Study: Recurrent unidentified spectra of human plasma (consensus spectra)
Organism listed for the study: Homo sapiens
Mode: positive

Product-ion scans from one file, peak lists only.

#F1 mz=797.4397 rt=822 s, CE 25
m/e	relative abundance
70.0653	46
84.0812	90
129.1026	377
184.0734	82
229.1549	239
316.1869	170
369.1775	97
438.1978	182
454.2664	87
456.2086	321
464.2505	325
482.2610	437
483.2633	49
541.2973	193
551.2822	210
569.2929	999
570.2963	143
797.4397	596

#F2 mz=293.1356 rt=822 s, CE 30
m/e	relative abundance
56.9650	54
84.9596	52
107.0491	160
136.0081	62
187.0865	52
209.0132	79
229.0384	38
234.0912	51
235.0942	52
250.0860	35
251.0942	64
253.0031	71
262.0861	45
264.1018	37
266.1177	40
276.1016	34
278.0801	37
293.1358	999

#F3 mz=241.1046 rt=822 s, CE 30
m/e	relative abundance
56.9650	645
57.0701	379
81.0699	253
84.9599	457
89.0598	939
90.0632	522
91.0543	318
93.0699	238
105.0336	383
127.1231	304
131.9744	300
141.1021	263
149.9849	260
160.0369	735
161.0401	236
168.0478	459
177.0070	314
241.1053	999

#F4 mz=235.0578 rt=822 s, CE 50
m/e	relative abundance
55.0543	98
55.9344	455
56.9648	999
57.0699	251
58.9605	361
74.9309	74
84.9597	320
90.9477	72
91.0543	89
95.0492	101
102.9703	96
105.0336	432
105.0697	72
106.0651	69
114.9716	95
119.0016	72
146.9965	93
161.0122	146

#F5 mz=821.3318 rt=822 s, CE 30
m/e	relative abundance
70.0657	94
86.0971	221
102.0557	114
120.0815	999
145.0613	136
187.0719	291
233.1654	373
235.1083	141
242.0779	154
244.0933	120
261.1606	135
274.1039	126
284.0881	121
320.1246	111
341.1096	94
359.1201	129
376.1871	113
428.1418	116

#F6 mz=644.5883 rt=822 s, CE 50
m/e	relative abundance
70.0639	292
84.0429	44
84.0795	194
86.0951	211
91.0529	63
110.0700	177
119.0478	54
120.0794	41
129.1010	502
131.1166	42
136.0745	999
137.0777	79
155.0803	57
175.1178	46
226.1539	57
253.0921	42
255.1445	72
299.1384	136

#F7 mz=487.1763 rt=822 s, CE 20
m/e	relative abundance
86.0965	51
103.0390	10
132.1019	24
397.2067	5
443.2122	5
461.0698	6
487.1759	999

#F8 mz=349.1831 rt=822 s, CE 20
m/e	relative abundance
276.1230	21
285.1377	13
349.1830	999

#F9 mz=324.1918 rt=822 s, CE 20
m/e	relative abundance
62.9819	96
86.0602	85
95.0605	27
111.0554	28
140.0682	30
152.1433	65
162.1026	57
170.1540	375
197.0120	34
198.1489	65
209.0134	31
244.1809	39
262.1913	154
280.2019	999
281.2053	75
291.0795	29
319.0756	35
324.1920	68

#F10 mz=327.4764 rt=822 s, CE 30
m/e	relative abundance
72.0805	82
86.0961	999
87.0995	51
89.0594	274
110.0710	473
130.0648	91
133.0857	146
159.0914	68
170.0598	52
195.0874	26
250.1168	53
283.2631	53
288.1087	25
296.1505	58
306.1196	153
319.1056	45
324.1460	73
325.1052	33

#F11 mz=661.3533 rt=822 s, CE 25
m/e	relative abundance
86.0965	999
102.0549	169
110.0713	470
129.1022	661
132.1019	613
201.1234	185
203.1026	615
231.0974	396
247.1288	982
251.1501	222
358.1608	172
368.1563	784
540.9590	213
584.6558	350
584.9899	382
585.3239	175
617.9904	176
661.3525	325

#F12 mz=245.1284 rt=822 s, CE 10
m/e	relative abundance
70.0649	23
120.0806	19
144.9918	10
162.0072	15
163.0025	28
176.9718	12
203.0336	9
203.9032	21
204.0286	32
204.9666	94
205.0243	12
217.1334	12
221.9140	13
221.9821	9
222.0427	10
222.9773	20
240.9098	13
245.1282	999

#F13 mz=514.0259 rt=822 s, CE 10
m/e	relative abundance
86.0966	118
132.1020	71
145.0971	9
173.0921	17
247.1288	25
481.2524	10
481.5028	14
505.0215	8
505.2732	9
509.5235	88
509.7741	103
510.0245	60
510.2747	22
510.5242	6
514.0261	999

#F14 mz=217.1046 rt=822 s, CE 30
m/e	relative abundance
55.9343	9
56.9647	10
84.0807	10
84.9596	11
91.0541	9
96.9610	21
105.0697	8
114.9715	91
126.0913	19
132.9820	16
133.1011	8
135.9453	12
149.0120	9
176.9719	44
194.9435	13
198.1126	23
200.1282	18
217.1048	999

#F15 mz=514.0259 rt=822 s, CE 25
m/e	relative abundance
70.0653	34
74.0602	24
84.0809	23
86.0966	999
87.1000	51
88.0395	26
100.0759	54
102.0551	54
110.0714	29
127.0867	23
129.1023	95
132.1020	316
145.0973	89
173.0922	72
201.1235	50
229.1184	24
247.1290	133
267.1089	29

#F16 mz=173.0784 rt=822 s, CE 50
m/e	relative abundance
55.9341	92
56.9645	319
70.0649	98
70.9576	94
71.9290	999
72.9369	728
89.9397	195
90.9030	562
90.9475	476
97.0074	293
99.0031	210
107.9503	206
108.9581	169
122.0191	188
125.9608	559
131.9742	113
148.9769	189
149.9848	91

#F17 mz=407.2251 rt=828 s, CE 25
m/e	relative abundance
407.2251	999

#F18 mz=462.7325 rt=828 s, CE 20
m/e	relative abundance
86.0961	999
87.0994	44
110.0709	20
132.1016	56
324.1451	24
341.1441	15
383.1874	181
383.6888	63
384.1901	11
397.1849	27
462.7322	48

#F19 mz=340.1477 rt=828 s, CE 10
m/e	relative abundance
141.0655	6
253.0792	9
276.9542	23
294.9648	14
330.1217	5
340.1476	999

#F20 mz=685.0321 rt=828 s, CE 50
m/e	relative abundance
70.0649	332
74.0598	97
84.0442	183
84.0805	567
86.0961	999
100.0755	84
102.0547	198
110.0710	947
129.1020	654
132.1016	185
141.1019	202
169.0969	276
201.1231	123
221.1030	145
223.1550	133
249.0980	149
251.1501	128
267.1086	170

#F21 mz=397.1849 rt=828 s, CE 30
m/e	relative abundance
60.0441	39
86.0962	999
87.0995	42
110.0711	316
130.0649	44
141.0654	24
159.0915	89
165.0770	27
170.0597	18
195.0875	28
207.0874	25
288.1341	19
296.1504	266
297.1537	38
306.1191	103
316.1290	35
324.1456	287
325.1489	46

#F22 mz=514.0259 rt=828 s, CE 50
m/e	relative abundance
70.0653	207
74.0602	92
84.0445	148
84.0809	318
86.0966	999
100.0758	79
102.0550	115
110.0714	488
129.1023	370
132.1019	129
141.1023	94
169.0972	128
201.1235	60
221.1033	80
223.1554	74
249.0983	97
251.1503	79
267.1088	89

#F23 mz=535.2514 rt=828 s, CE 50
m/e	relative abundance
70.0642	254
84.0434	55
86.0591	482
101.0700	55
113.0700	54
114.0541	169
120.0434	53
121.0275	208
131.0806	510
160.0749	999
161.0782	53
169.0964	49
176.0698	112
202.1179	156
204.0647	208
221.0913	210
289.1176	242
397.2195	49

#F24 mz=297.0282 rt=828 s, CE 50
m/e	relative abundance
56.9648	757
84.9597	379
102.9703	114
120.9808	76
147.9831	49
158.9277	101
165.9937	242
176.9383	293
181.0172	76
184.0042	999
194.9490	145
195.0328	67
197.0121	50
199.0278	122
202.0148	270
213.0434	114
223.0277	96
241.0383	73

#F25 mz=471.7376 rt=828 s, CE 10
m/e	relative abundance
86.0961	565
87.0994	23
132.1016	999
133.1048	51
245.1857	197
246.1891	20
332.2177	48
392.1928	49
397.1848	520
397.6863	211
398.1879	37
406.1900	333
406.6915	134
407.1928	22
462.7322	214
463.2337	101
463.7352	20
471.7377	411

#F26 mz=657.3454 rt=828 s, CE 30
m/e	relative abundance
70.0654	227
86.0967	194
132.1021	75
141.1024	240
157.1337	59
169.0974	999
185.1287	110
215.1392	99
243.1341	185
245.0770	40
247.1290	105
282.1814	358
314.1712	38
358.1610	132
383.2289	67
411.2237	152
526.2507	96
657.3453	47

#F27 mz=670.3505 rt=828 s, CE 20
m/e	relative abundance
102.0552	299
104.0531	240
133.0320	82
150.0585	999
187.0715	83
261.0905	620
279.1010	361
316.1139	89
577.6527	70
614.9943	92
620.6666	188
621.0010	185
621.3354	102
664.3466	105
664.6793	159
665.0120	114
667.8743	84
670.3502	272

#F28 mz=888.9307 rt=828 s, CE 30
m/e	relative abundance
70.0652	197
72.0809	163
126.0549	121
186.0760	296
204.0865	219
775.6438	198
775.8941	299
776.1444	301
776.3941	207
805.3996	225
805.6510	217
805.9002	130
816.1572	575
816.4075	999
816.6577	949
816.9081	601
817.1576	343
817.4069	135

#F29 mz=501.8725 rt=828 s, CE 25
m/e	relative abundance
86.0965	75
88.0394	74
175.0713	160
175.1189	80
203.0662	71
388.2301	56
416.1450	82
445.2514	262
446.2545	49
463.5296	240
463.8639	157
464.1982	56
465.6606	59
472.2189	45
495.8685	87
496.2002	90
496.5342	44
501.8719	999

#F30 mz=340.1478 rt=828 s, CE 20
m/e	relative abundance
60.0441	10
80.9476	11
110.0710	14
114.0911	30
130.0649	10
208.0427	6
253.0792	283
254.0830	23
258.9437	14
276.9544	66
279.0950	22
294.9649	26
298.9359	11
316.8870	6
316.9857	5
320.1182	8
324.1457	9
340.1478	999
